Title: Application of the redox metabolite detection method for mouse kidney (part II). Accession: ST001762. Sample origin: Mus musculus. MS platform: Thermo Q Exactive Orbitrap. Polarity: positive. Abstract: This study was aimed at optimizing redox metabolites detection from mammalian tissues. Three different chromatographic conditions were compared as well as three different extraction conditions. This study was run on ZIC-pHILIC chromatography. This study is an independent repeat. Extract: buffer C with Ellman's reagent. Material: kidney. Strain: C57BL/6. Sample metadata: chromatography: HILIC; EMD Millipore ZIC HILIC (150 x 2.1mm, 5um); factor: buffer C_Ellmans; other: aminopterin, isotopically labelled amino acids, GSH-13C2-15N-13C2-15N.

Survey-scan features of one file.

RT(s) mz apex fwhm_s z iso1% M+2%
13 388.342 5.1e4 43 - - -
13 159.157 4.7e4 9 - - -
14 260.907 5.5e4 49 - - -
14 901.804 4.7e4 13 - - -
16 518.433 6.1e4 39 - - -
17 149.013 2.5e5 99 - - -
17 256.263 5.5e4 93 - - -
19 151.012 1.1e5 100 - - -
20 225.196 5.2e4 90 - - -
22 928.831 4.8e4 93 - - -
22 172.097 4.7e4 96 - - -
25 332.005 5.0e4 78 - - -
28 879.819 5.7e4 93 - - -
31 808.738 5.0e4 42 - - -
31 404.254 4.9e4 55 - - -
35 852.798 4.8e4 67 - - -
35 113.964 4.7e4 19 - - -
37 358.201 5.9e4 90 - - -
38 286.212 5.6e4 96 - - -
40 355.117 4.8e4 93 - - -
41 684.613 5.0e4 87 - - -
41 796.737 4.9e4 91 - - -
44 354.124 5.1e4 39 - - -
46 338.342 4.9e4 45 - - -
46 794.722 4.8e4 40 - - -
62 185.117 4.8e4 76 - - -
67 280.105 5.1e4 57 - - -
70 74.114 7.7e4 9 - - -
82 74.099 2.6e5 8 - - -
85 322.910 6.2e4 94 - - -
85 168.123 5.5e4 84 - - -
89 358.980 5.3e4 87 - - -
89 166.107 5.0e4 79 - - -
91 159.157 5.2e4 75 - - -
94 415.043 7.4e4 75 - - -
100 74.099 2.4e5 18 - - -
104 867.517 5.5e5 6 - - -
104 928.590 5.3e5 6 1 52 -
104 603.534 5.3e5 9 - - -
104 575.503 5.0e5 7 1 46 -
